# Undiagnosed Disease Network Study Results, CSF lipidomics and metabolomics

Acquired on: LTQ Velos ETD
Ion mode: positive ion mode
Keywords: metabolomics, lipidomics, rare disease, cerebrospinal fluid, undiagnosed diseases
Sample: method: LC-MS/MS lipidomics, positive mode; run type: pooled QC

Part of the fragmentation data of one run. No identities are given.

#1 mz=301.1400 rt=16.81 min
171.032; 266
177.202; 139
194.988; 189
245.206; 706
283.113; 999

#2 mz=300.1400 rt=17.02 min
106.128; 212
130.172; 104
140.171; 169
157.041; 144
167.957; 169
181.107; 150
200.173; 205
214.963; 404
216.147; 140
225.181; 303
240.004; 320
240.962; 362
245.097; 238
255.889; 187
271.300; 141
272.126; 421
282.282; 587
283.254; 999

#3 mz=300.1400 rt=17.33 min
81.116; 25
85.075; 29
106.121; 31
117.021; 32
118.017; 24
168.214; 143
171.075; 34
184.123; 23
214.859; 25
226.197; 23
230.268; 38
245.107; 49
256.201; 26
258.215; 136
259.126; 48
272.270; 110
282.180; 453
283.155; 999

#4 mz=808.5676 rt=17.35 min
184.012; 486
222.039; 119
341.089; 43
366.165; 27
425.130; 48
477.303; 80
478.376; 44
537.257; 494
550.424; 52
606.392; 153
620.601; 142
621.440; 737
622.507; 70
648.438; 109
649.452; 250
650.436; 999
666.433; 571
762.546; 354

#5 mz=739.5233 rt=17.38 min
370.280; 47
443.504; 49
494.506; 66
522.376; 65
594.481; 45
636.465; 49
654.066; 143
654.902; 153
663.978; 44
676.388; 77
678.651; 63
679.478; 288
681.379; 999
703.364; 88
704.458; 109
720.657; 142
721.602; 249
722.594; 225

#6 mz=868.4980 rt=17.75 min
164.007; 203
219.174; 333
241.156; 130
255.172; 158
270.182; 174
346.212; 151
370.173; 37
374.207; 377
382.173; 418
396.189; 125
432.165; 78
536.311; 31
601.347; 32
614.355; 257
650.332; 81
776.460; 129
832.522; 999
868.503; 684

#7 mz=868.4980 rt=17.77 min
241.155; 21
255.167; 16
270.138; 44
346.289; 58
374.166; 183
382.095; 231
396.152; 15
432.154; 30
536.389; 21
592.429; 27
614.374; 198
650.342; 175
752.470; 15
776.488; 494
783.334; 15
810.478; 16
832.546; 999
833.182; 19

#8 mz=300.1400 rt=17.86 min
83.076; 125
113.081; 217
177.059; 173
200.045; 169
205.263; 286
214.983; 199
232.261; 149
240.125; 662
241.098; 306
242.031; 140
245.101; 641
255.293; 218
256.224; 172
258.060; 340
259.097; 258
264.797; 508
282.180; 999
285.182; 234

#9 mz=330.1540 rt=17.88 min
126.955; 125
145.120; 248
181.081; 153
186.053; 923
207.220; 446
219.271; 130
237.247; 153
238.201; 143
254.121; 188
256.206; 194
258.092; 279
267.713; 243
270.309; 999
271.018; 138
272.077; 320
288.132; 173
312.309; 419
313.273; 322

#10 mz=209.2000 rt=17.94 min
100.130; 85
109.079; 18
139.130; 157
149.052; 999
152.040; 36
167.070; 468
167.976; 32
189.864; 35
191.028; 943

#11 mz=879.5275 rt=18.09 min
147.117; 14
181.026; 90
211.206; 11
245.094; 18
283.109; 30
313.120; 173
369.182; 269
391.224; 195
501.143; 14
523.318; 27
557.206; 266
579.381; 999
613.268; 542
669.331; 272
767.391; 36
822.449; 13
823.454; 84
879.527; 40

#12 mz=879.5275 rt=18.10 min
579.404; 999
580.042; 32
613.287; 87
669.365; 264
822.682; 59
823.543; 322

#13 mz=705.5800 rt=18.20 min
125.000; 20
184.073; 999
185.077; 258
186.077; 113

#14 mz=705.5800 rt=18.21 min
184.044; 999
185.045; 271
186.034; 105
686.605; 25
687.609; 116

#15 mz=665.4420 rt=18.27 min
171.143; 42
517.253; 46
519.340; 42
533.528; 64
549.229; 32
552.463; 43
553.416; 65
577.412; 45
605.306; 64
607.257; 98
608.398; 197
609.410; 633
621.514; 57
629.598; 89
630.588; 878
647.582; 999
648.487; 761
657.040; 112

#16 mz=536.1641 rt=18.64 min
147.066; 202
149.045; 337
167.055; 27
207.032; 17
221.084; 127
223.063; 92
225.043; 22
239.095; 23
281.051; 999
297.082; 14
299.061; 418
326.966; 134
341.017; 162
344.976; 107
355.070; 26
359.028; 71
415.036; 429
503.107; 24

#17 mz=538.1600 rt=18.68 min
147.065; 315
149.045; 533
149.062; 84
151.041; 155
221.084; 147
223.069; 92
281.051; 826
282.051; 423
283.048; 999
299.061; 359
300.062; 188
301.059; 430
328.962; 183
343.015; 205
346.974; 141
415.036; 102
416.036; 108
417.034; 729

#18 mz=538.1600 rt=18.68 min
281.071; 83
282.065; 43
283.029; 102
299.064; 18
301.071; 19
504.516; 34
505.137; 360
520.119; 49
521.132; 999
521.964; 12

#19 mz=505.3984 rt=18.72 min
147.065; 458
149.045; 999
149.062; 187
150.043; 125
151.042; 209
221.084; 240
223.081; 134
281.051; 495
282.051; 262
283.048; 797
299.063; 230
300.062; 100
301.058; 349
326.968; 172
328.962; 337
343.014; 260
346.973; 337
417.035; 567

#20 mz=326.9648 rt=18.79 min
98.984; 11
133.086; 9
137.023; 14
215.070; 47
311.940; 9
326.965; 999

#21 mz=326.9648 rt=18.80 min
127.162; 130
133.027; 994
177.161; 463
215.196; 200
221.042; 159
225.164; 175
239.115; 325
251.034; 636
253.238; 865
265.299; 181
267.208; 191
268.122; 215
269.201; 174
271.252; 194
281.214; 180
283.284; 209
308.204; 307
309.243; 999

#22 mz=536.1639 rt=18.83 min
147.065; 203
149.045; 342
167.055; 24
207.032; 16
221.084; 117
223.063; 90
225.043; 25
239.095; 26
281.051; 999
297.082; 14
299.061; 435
326.965; 142
341.017; 141
344.976; 113
355.070; 26
359.028; 70
415.036; 415
503.108; 24

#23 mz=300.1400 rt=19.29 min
129.042; 88
133.050; 110
168.175; 55
178.089; 69
187.167; 82
198.129; 60
214.939; 57
226.104; 39
239.965; 203
241.265; 150
242.167; 242
245.113; 244
258.934; 86
265.186; 83
272.266; 87
273.098; 82
282.229; 793
283.204; 999

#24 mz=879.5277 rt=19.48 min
181.026; 65
245.094; 15
283.109; 24
313.120; 140
369.182; 228
391.224; 157
523.318; 28
557.206; 228
579.381; 999
613.268; 534
669.331; 309
823.467; 15
879.529; 19

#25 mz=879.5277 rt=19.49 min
579.396; 999
580.105; 20
613.259; 87
669.380; 241
823.490; 253

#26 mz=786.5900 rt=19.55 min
183.988; 999
185.008; 279
186.042; 94
726.470; 16
727.393; 11
728.631; 19
743.581; 15
768.514; 23
769.635; 27

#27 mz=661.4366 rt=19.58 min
437.187; 20
493.250; 233
549.312; 825
605.375; 999
661.439; 481

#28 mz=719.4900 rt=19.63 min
184.051; 999
185.055; 66
186.041; 16
463.299; 15
510.883; 16
603.587; 16
633.855; 20
634.880; 44
638.451; 17
659.784; 21
660.940; 37
661.640; 156
676.774; 16
683.537; 16
684.531; 22
687.371; 16
701.295; 61
702.567; 61

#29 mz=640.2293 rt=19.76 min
207.011; 32
237.012; 999
311.024; 150
355.106; 37
369.014; 20
371.004; 142
384.967; 57
444.992; 14
459.063; 31
519.102; 25
533.086; 28
555.205; 11
623.471; 24

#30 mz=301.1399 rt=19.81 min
171.055; 74
227.084; 44
240.282; 999
241.159; 82
245.163; 212
257.037; 97
259.263; 108

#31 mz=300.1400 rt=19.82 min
81.081; 21
108.074; 95
197.243; 45
199.093; 61
225.201; 122
226.162; 156
227.083; 105
229.132; 75
232.106; 66
240.060; 219
241.182; 210
245.128; 47
258.265; 68
267.263; 56
268.172; 84
282.191; 999
283.235; 571
290.757; 150

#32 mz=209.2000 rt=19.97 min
139.123; 169
140.082; 12
148.989; 999
151.163; 11
163.070; 22
166.979; 477
167.951; 11
181.101; 15
189.937; 54
191.033; 840

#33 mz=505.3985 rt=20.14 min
171.202; 66
359.251; 54
374.291; 48
382.305; 67
385.271; 61
400.388; 58
411.483; 55
414.504; 80
445.696; 75
446.418; 80
447.323; 211
449.512; 103
453.277; 50
474.919; 125
475.782; 62
488.393; 666
497.035; 999
497.841; 62

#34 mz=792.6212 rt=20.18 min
104.107; 71
125.000; 11
184.073; 301
250.252; 111
262.253; 999
264.269; 25
280.263; 102
368.388; 26
478.329; 109
600.604; 11
612.605; 20
614.622; 29
630.616; 21
774.580; 17

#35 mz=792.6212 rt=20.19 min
184.001; 47
262.168; 424
368.384; 26
442.320; 17
478.270; 170
600.581; 28
612.589; 999
614.596; 119
630.542; 361
631.272; 19
651.577; 122
663.822; 21
664.727; 18
733.410; 53
734.641; 77
756.443; 32
757.566; 15
774.543; 209

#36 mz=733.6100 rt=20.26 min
184.044; 999
185.040; 245
186.083; 73
714.600; 40
715.632; 112

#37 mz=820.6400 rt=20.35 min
146.982; 290
163.813; 34
173.029; 31
184.073; 999
198.088; 108
282.039; 46
402.943; 36
439.674; 35
478.328; 157
504.343; 210
505.349; 43
564.758; 30
577.518; 246
599.500; 202
602.310; 99
723.484; 58
739.458; 54
798.531; 143

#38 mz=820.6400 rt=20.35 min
184.123; 63
478.337; 41
504.246; 96
532.554; 17
637.461; 25
651.543; 27
724.573; 16
760.630; 27
761.589; 96
762.567; 608
782.573; 999
783.541; 283
784.494; 26
798.552; 26
801.379; 17
802.666; 30
803.635; 28
820.635; 54

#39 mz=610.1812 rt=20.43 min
147.066; 70
149.045; 122
207.032; 12
221.084; 337
225.043; 16
239.095; 65
266.999; 157
281.051; 242
285.009; 167
299.062; 104
326.966; 35
341.018; 14
344.977; 26
355.070; 999
400.984; 168
415.037; 108
418.995; 34
489.055; 24

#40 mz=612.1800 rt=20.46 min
147.065; 109
149.045; 176
221.084; 361
222.085; 113
223.080; 145
266.999; 144
268.996; 106
281.051; 208
282.051; 85
283.048; 155
285.009; 152
287.006; 129
299.061; 81
355.070; 614
356.070; 398
357.067; 999
402.982; 191
417.035; 127

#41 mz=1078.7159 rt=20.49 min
472.136; 286
672.114; 268
782.580; 904
783.669; 373
900.528; 281
920.481; 341
937.220; 404
966.285; 330
993.720; 999
1018.559; 498
1028.181; 369
1042.612; 808
1043.708; 260
1049.753; 266
1059.963; 393
1060.779; 728
1061.822; 445
1076.968; 303

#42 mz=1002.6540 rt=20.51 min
146.981; 57
163.112; 103
203.143; 35
219.174; 999
260.164; 68
325.179; 71
381.242; 877
437.304; 570
482.262; 34
510.259; 94
588.305; 54
616.300; 134
672.363; 387
694.347; 61
728.421; 41
778.406; 216
834.467; 511
890.527; 46

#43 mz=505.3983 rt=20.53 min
142.035; 290
191.855; 379
371.163; 281
413.444; 333
446.273; 999
447.284; 500
498.947; 310

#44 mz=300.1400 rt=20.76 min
164.982; 51
168.033; 105
171.032; 333
172.104; 65
199.162; 71
207.213; 112
225.094; 35
239.131; 114
240.975; 301
242.060; 216
243.108; 80
244.291; 96
245.019; 483
259.312; 80
264.251; 264
282.160; 842
283.173; 999

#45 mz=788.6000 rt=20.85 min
184.041; 999
185.005; 254
186.035; 96

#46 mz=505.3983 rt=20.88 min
307.203; 106
321.209; 92
370.984; 132
371.960; 128
391.286; 100
420.132; 312
425.114; 108
445.442; 132
447.308; 893
448.268; 217
449.436; 248
469.256; 136
473.374; 143
475.525; 87
487.401; 834
488.435; 715
497.042; 999
500.199; 180

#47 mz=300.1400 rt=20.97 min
106.133; 164
168.076; 81
199.163; 339
200.014; 205
201.182; 364
206.095; 128
224.946; 133
238.170; 65
242.070; 74
254.285; 112
256.008; 120
258.066; 101
259.066; 233
264.042; 80
265.008; 135
269.861; 63
282.186; 819
283.155; 999

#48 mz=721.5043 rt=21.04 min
383.204; 169
408.143; 63
549.467; 272
554.019; 72
581.534; 55
596.780; 102
597.678; 67
601.287; 76
623.692; 33
657.112; 122
661.589; 531
662.447; 62
663.533; 999
685.523; 30
686.306; 82
699.819; 99
702.682; 33
704.013; 304

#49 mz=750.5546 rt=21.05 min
125.000; 23
184.073; 999
185.077; 248
186.077; 110
241.092; 10
387.289; 34
395.217; 12
403.270; 10
446.748; 12
479.983; 10
495.269; 20
551.327; 24
552.332; 16
567.016; 11

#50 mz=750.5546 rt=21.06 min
184.054; 999
185.057; 207
186.117; 36
364.354; 113
387.277; 59
483.507; 49
625.585; 124
626.540; 91
663.474; 236
664.505; 99
665.659; 20
690.576; 15
691.622; 69
692.783; 21
714.721; 28
715.541; 30
732.332; 84
733.489; 17

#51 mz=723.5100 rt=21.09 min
338.280; 11
442.201; 16
598.571; 26
599.652; 103
600.353; 21
607.516; 27
608.469; 59
663.456; 697
664.462; 999
665.319; 24
679.879; 13
680.886; 18
685.458; 14
695.689; 11
704.919; 42
705.598; 126
706.570; 120
723.509; 199

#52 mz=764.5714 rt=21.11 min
102.127; 999
184.073; 24

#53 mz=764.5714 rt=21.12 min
184.036; 363
238.208; 127
500.387; 201
508.319; 90
632.786; 134
663.561; 999
664.606; 133
665.538; 250
674.343; 90
679.999; 125
704.385; 241
706.855; 238
708.659; 175
721.753; 120
729.894; 188
736.605; 92
746.490; 924
747.565; 428

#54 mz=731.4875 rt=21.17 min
184.073; 999
199.886; 16
339.014; 19
370.172; 16
430.889; 18
495.263; 467
551.328; 702
607.390; 456
663.452; 112
705.259; 17
712.476; 27
731.496; 456

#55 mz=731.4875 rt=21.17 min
184.059; 94
607.457; 16
663.424; 999
671.441; 20
673.396; 12
695.518; 23
712.772; 26
713.600; 55
714.608; 20

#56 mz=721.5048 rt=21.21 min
184.106; 999
186.069; 32
331.184; 67
337.244; 40
449.488; 40
476.854; 87
479.274; 13
591.587; 78
634.546; 64
637.331; 23
639.583; 99
661.821; 23
663.054; 23
689.863; 32
703.728; 174

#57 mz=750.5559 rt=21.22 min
184.069; 717
379.279; 146
390.684; 143
449.298; 160
554.486; 110
564.622; 109
609.475; 126
625.520; 228
662.574; 111
663.514; 705
664.396; 100
665.940; 214
682.375; 112
690.462; 261
691.762; 999
692.943; 283
706.549; 129
732.713; 210

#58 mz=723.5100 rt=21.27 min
98.015; 10
124.999; 21
146.981; 11
184.073; 999
185.077; 332
186.077; 164
187.080; 15
309.124; 13
412.922; 11
495.234; 16

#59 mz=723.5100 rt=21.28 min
184.016; 999
185.029; 324
186.103; 195
452.365; 15
462.516; 18
598.589; 22
599.497; 96
661.413; 18
662.896; 34
663.569; 110
664.465; 203
665.266; 48
687.457; 41
694.592; 20
704.461; 30
705.494; 258
706.531; 278
714.299; 23

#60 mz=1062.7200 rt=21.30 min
742.660; 490
760.615; 72
852.735; 141
858.816; 110
876.386; 84
944.656; 619
946.514; 277
960.719; 66
977.564; 219
982.938; 73
1002.623; 196
1003.548; 112
1004.605; 255
1008.778; 70
1018.615; 73
1026.779; 89
1044.937; 224
1062.736; 999
